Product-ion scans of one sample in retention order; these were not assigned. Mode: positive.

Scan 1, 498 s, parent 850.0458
moz: 808.010, I: 100.00
moz: 850.042, I: 40.28
moz: 808.997, I: 17.72
moz: 675.990, I: 17.55
moz: 245.941, I: 16.87
moz: 368.992, I: 12.90
moz: 451.955, I: 11.36
moz: 809.973, I: 11.02
moz: 236.963, I: 10.67
moz: 655.960, I: 10.67

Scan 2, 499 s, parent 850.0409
moz: 807.994, I: 100.00
moz: 850.046, I: 33.89
moz: 388.025, I: 17.49
moz: 808.992, I: 16.11
moz: 675.975, I: 13.77
moz: 676.031, I: 12.95
moz: 236.951, I: 12.26
moz: 473.951, I: 11.43
moz: 299.929, I: 11.16
moz: 810.030, I: 10.19

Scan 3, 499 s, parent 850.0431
moz: 807.995, I: 100.00
moz: 850.044, I: 45.02
moz: 809.013, I: 27.98
moz: 693.963, I: 14.37
moz: 694.006, I: 13.99
moz: 808.952, I: 13.42
moz: 676.022, I: 12.45
moz: 543.965, I: 11.88
moz: 359.931, I: 11.11
moz: 677.980, I: 10.73

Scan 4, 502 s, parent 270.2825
moz: 125.021, I: 100.00

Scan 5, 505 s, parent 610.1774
moz: 355.070, I: 100.00
moz: 610.184, I: 92.97
moz: 285.013, I: 65.87
moz: 299.065, I: 64.94
moz: 356.064, I: 35.74
moz: 418.995, I: 32.71
moz: 401.993, I: 22.90
moz: 281.059, I: 19.15
moz: 384.953, I: 17.05
moz: 223.069, I: 15.89

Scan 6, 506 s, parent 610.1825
moz: 355.063, I: 100.00
moz: 610.177, I: 94.87
moz: 299.061, I: 58.59
moz: 239.095, I: 53.03
moz: 356.076, I: 42.92
moz: 357.061, I: 34.33
moz: 594.169, I: 26.83
moz: 356.042, I: 25.54
moz: 285.005, I: 19.96
moz: 327.969, I: 18.66

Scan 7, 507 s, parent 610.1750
moz: 355.066, I: 100.00
moz: 610.180, I: 62.55
moz: 356.066, I: 51.81
moz: 285.008, I: 49.41
moz: 239.091, I: 29.88
moz: 286.011, I: 26.90
moz: 299.060, I: 24.50
moz: 167.054, I: 17.13
moz: 357.066, I: 16.14
moz: 400.981, I: 15.14

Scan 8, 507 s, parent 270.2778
moz: 270.274, I: 100.00
moz: 233.969, I: 25.10
moz: 176.062, I: 23.97
moz: 212.151, I: 10.86

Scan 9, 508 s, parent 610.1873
moz: 355.066, I: 100.00
moz: 610.182, I: 77.78
moz: 299.066, I: 33.59
moz: 356.074, I: 32.18
moz: 371.100, I: 21.92
moz: 239.096, I: 20.03
moz: 360.019, I: 16.88
moz: 267.000, I: 14.04
moz: 357.062, I: 12.62
moz: 169.038, I: 11.51

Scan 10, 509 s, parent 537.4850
moz: 282.282, I: 100.00
moz: 537.490, I: 61.87
moz: 281.292, I: 24.84
moz: 299.285, I: 23.56
moz: 300.297, I: 16.92
moz: 256.264, I: 13.71
moz: 239.245, I: 12.63
moz: 281.269, I: 12.21
moz: 137.096, I: 11.13
moz: 109.103, I: 10.92

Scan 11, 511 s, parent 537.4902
moz: 537.490, I: 100.00
moz: 282.277, I: 57.52
moz: 281.303, I: 23.18
moz: 245.853, I: 16.48
moz: 175.014, I: 15.37
moz: 311.007, I: 13.96
moz: 535.541, I: 13.96
moz: 299.290, I: 13.40
moz: 342.740, I: 11.18
moz: 259.134, I: 10.89

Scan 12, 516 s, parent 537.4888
moz: 537.495, I: 100.00
moz: 282.280, I: 88.77
moz: 197.086, I: 35.50
moz: 281.288, I: 22.46
moz: 144.005, I: 20.65
moz: 364.997, I: 18.48
moz: 373.073, I: 16.66
moz: 299.314, I: 15.94
moz: 122.096, I: 14.86
moz: 281.018, I: 14.86

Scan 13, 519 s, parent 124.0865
moz: 124.088, I: 100.00
moz: 123.093, I: 11.55
moz: 124.002, I: 5.25
moz: 124.303, I: 3.28

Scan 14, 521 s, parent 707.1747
moz: 707.166, I: 100.00
moz: 537.487, I: 57.71
moz: 373.100, I: 14.55
moz: 372.105, I: 14.33
moz: 538.477, I: 13.77
moz: 371.099, I: 12.35
moz: 447.115, I: 11.57
moz: 356.073, I: 11.35
moz: 357.067, I: 9.01
moz: 297.079, I: 7.73

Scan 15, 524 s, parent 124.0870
moz: 124.087, I: 100.00
moz: 123.967, I: 12.61
moz: 124.016, I: 5.65
moz: 123.070, I: 5.26

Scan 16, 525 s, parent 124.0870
moz: 124.088, I: 100.00
moz: 123.090, I: 11.35
moz: 123.958, I: 6.44
moz: 124.019, I: 6.13

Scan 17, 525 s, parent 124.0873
moz: 124.090, I: 100.00
moz: 124.063, I: 14.87
moz: 123.057, I: 10.43
moz: 124.166, I: 2.35

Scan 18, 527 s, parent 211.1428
moz: 211.141, I: 100.00
moz: 98.060, I: 10.13
moz: 133.089, I: 8.11
moz: 183.143, I: 7.53
moz: 86.081, I: 5.93

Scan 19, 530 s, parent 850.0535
moz: 807.991, I: 100.00
moz: 850.052, I: 62.55
moz: 809.020, I: 16.72
moz: 675.979, I: 10.67
moz: 247.929, I: 9.95
moz: 563.998, I: 8.20
moz: 563.958, I: 7.90
moz: 221.199, I: 7.07
moz: 320.911, I: 6.46
moz: 655.992, I: 6.46

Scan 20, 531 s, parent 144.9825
moz: 121.964, I: 100.00
moz: 144.984, I: 41.36

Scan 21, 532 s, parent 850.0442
moz: 808.002, I: 100.00
moz: 850.033, I: 76.51
moz: 808.982, I: 35.96
moz: 360.937, I: 11.61
moz: 388.972, I: 11.10
moz: 339.944, I: 10.97
moz: 232.914, I: 9.56
moz: 339.885, I: 9.56
moz: 248.924, I: 9.44
moz: 675.992, I: 9.44

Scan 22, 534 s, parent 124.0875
moz: 124.086, I: 100.00
moz: 106.073, I: 12.40

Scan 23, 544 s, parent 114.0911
moz: 114.093, I: 100.00
moz: 114.488, I: 11.85
moz: 113.939, I: 10.74

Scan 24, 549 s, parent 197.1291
moz: 197.127, I: 100.00
moz: 197.082, I: 14.17
moz: 196.108, I: 7.85
moz: 197.006, I: 6.96

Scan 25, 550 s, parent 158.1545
moz: 158.156, I: 100.00
moz: 102.052, I: 14.07
moz: 116.109, I: 14.07

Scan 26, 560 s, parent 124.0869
moz: 124.087, I: 100.00
moz: 124.049, I: 12.12
moz: 123.988, I: 3.51
moz: 123.084, I: 3.16

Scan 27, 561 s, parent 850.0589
moz: 808.001, I: 100.00
moz: 850.048, I: 33.67
moz: 675.974, I: 16.88
moz: 808.986, I: 15.27
moz: 809.020, I: 12.15
moz: 655.981, I: 10.30
moz: 563.948, I: 7.43
moz: 471.970, I: 6.67
moz: 371.078, I: 6.58
moz: 344.953, I: 5.99

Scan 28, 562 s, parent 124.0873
moz: 124.090, I: 100.00
moz: 123.097, I: 19.62
moz: 124.070, I: 16.35
moz: 124.023, I: 10.35

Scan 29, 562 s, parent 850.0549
moz: 807.996, I: 100.00
moz: 850.054, I: 32.89
moz: 809.003, I: 18.43
moz: 675.972, I: 17.77
moz: 299.926, I: 14.84
moz: 227.921, I: 14.65
moz: 543.958, I: 8.79
moz: 319.936, I: 8.41
moz: 807.908, I: 8.22
moz: 563.962, I: 7.46

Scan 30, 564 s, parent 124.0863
moz: 124.088, I: 100.00
moz: 123.091, I: 19.34
moz: 124.046, I: 8.08

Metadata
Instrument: maXis
Sample: run type: pooled QC
Data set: Staphylococcus healthy skin isolates
